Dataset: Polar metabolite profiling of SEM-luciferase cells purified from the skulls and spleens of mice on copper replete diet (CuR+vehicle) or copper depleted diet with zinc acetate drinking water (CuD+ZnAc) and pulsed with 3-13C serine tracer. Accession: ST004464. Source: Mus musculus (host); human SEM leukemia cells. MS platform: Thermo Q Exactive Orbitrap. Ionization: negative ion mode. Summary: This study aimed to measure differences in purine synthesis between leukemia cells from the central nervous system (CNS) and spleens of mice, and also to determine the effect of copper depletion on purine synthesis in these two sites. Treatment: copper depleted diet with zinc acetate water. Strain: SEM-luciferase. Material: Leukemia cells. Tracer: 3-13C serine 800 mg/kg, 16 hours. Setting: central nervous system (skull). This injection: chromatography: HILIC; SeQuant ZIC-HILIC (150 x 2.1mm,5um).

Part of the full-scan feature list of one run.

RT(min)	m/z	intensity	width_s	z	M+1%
12.14	184.062	2.7e5	15	-	-
12.14	140.997	2.5e5	8	-	-
12.16	458.904	2.5e6	55	1	19
12.16	260.475	1.2e6	9	-	-
12.16	252.468	1.1e6	12	-	-
12.16	350.967	4.7e5	10	-	-
12.16	357.028	2.4e5	13	-	-
12.18	127.004	2.8e6	27	1	7
12.18	85.030	2.2e6	19	-	-
12.18	402.012	1.6e6	14	-	-
12.18	272.973	9.4e5	12	-	-
12.18	264.975	7.9e5	13	-	-
12.18	78.959	6.9e5	54	-	-
12.18	322.045	4.1e5	13	-	-
12.18	380.053	3.2e5	13	-	-
12.18	110.036	3.0e5	15	-	-
12.18	202.073	2.3e5	15	-	-
12.18	144.997	1.6e5	29	-	-
12.20	505.947	8.2e5	10	-	-
12.20	83.014	7.3e5	27	-	-
12.20	337.042	6.9e5	15	-	-
12.20	521.958	6.8e5	10	-	-
12.20	461.059	5.9e5	17	-	-
12.20	484.049	4.1e5	9	-	-
12.20	198.017	3.4e5	6	-	-
12.20	562.002	3.1e5	5	-	-
12.20	560.035	2.1e5	8	-	-
12.20	184.979	1.7e5	6	-	-
12.22	304.079	2.0e6	12	1	12
12.22	381.049	1.2e6	14	1	11
12.22	286.069	4.6e5	13	-	-
12.22	264.952	4.4e5	49	-	-
12.22	197.969	3.9e5	6	-	-
12.22	373.023	2.9e5	10	-	-
12.24	349.042	6.3e5	16	-	-
12.24	73.030	3.8e5	24	-	-
12.24	108.022	2.4e5	31	-	-
12.24	351.058	2.1e5	7	-	-
12.24	320.035	1.9e5	9	-	-
12.26	287.041	2.2e5	10	-	-
12.28	339.058	1.8e6	14	1	16
12.28	267.073	5.7e5	14	-	-
12.28	257.031	3.6e5	17	-	-
12.28	233.031	3.1e5	13	-	-
12.28	130.999	2.9e5	17	-	-
12.28	259.978	1.8e5	61	-	-
12.28	528.960	1.6e5	12	-	-
12.28	244.060	1.6e5	27	-	-
12.30	319.031	8.7e5	20	-	-
12.30	191.011	3.6e5	13	-	-
12.30	449.058	2.6e5	20	-	-
12.32	177.041	3.4e5	27	-	-
12.32	315.036	1.6e5	18	-	-
12.34	259.046	6.6e5	17	-	-
12.34	191.029	3.3e5	16	-	-
12.34	307.990	2.8e5	98	-	-
12.34	219.051	2.2e5	22	-	-
12.36	125.025	2.2e6	21	-	-
12.36	383.048	4.9e5	22	-	-
12.36	362.042	2.2e5	9	-	-
12.36	380.987	1.6e5	39	-	-
12.38	96.960	3.0e6	47	-	-
12.38	197.914	1.6e5	14	-	-
12.39	197.997	1.0e6	27	-	-
12.39	201.041	3.2e5	15	-	-
12.39	516.966	2.7e5	20	-	-
12.39	235.984	1.8e5	13	-	-
12.41	422.089	1.3e6	13	1	16
12.41	397.965	2.8e5	96	-	-
12.41	595.976	2.2e5	19	-	-
12.43	249.026	1.8e5	13	-	-
12.43	210.541	1.8e5	16	-	-
12.45	293.998	1.7e5	24	-	-
12.45	152.012	1.6e5	56	-	-
12.45	154.960	1.5e5	12	-	-
12.49	112.988	8.7e5	92	-	-
12.49	426.938	5.9e5	49	-	-
12.49	261.026	4.3e5	22	-	-
12.49	189.041	2.8e5	119	-	-
12.49	202.036	1.9e5	82	-	-
12.49	175.017	1.8e5	28	-	-
12.51	169.015	9.5e5	30	-	-
12.51	341.074	4.0e5	18	-	-
12.51	356.027	2.4e5	20	-	-
12.51	130.088	1.7e5	107	-	-
12.51	382.023	1.6e5	50	-	-
12.55	315.996	7.3e5	21	1	14
12.55	293.016	2.5e5	22	-	-
12.55	158.994	1.7e5	19	-	-
12.55	393.051	1.5e5	26	-	-
12.57	189.125	3.4e5	19	-	-
12.57	415.028	2.4e5	22	-	-
12.59	175.017	1.9e5	6	-	-
12.61	312.037	4.0e6	18	1	14
12.61	125.025	3.1e6	21	1	7
12.61	427.055	8.6e5	30	1	15
12.61	426.059	2.4e5	28	-	-
12.61	277.145	1.5e5	75	-	-
12.63	392.048	7.6e5	28	-	-
12.63	131.083	5.9e5	22	-	-
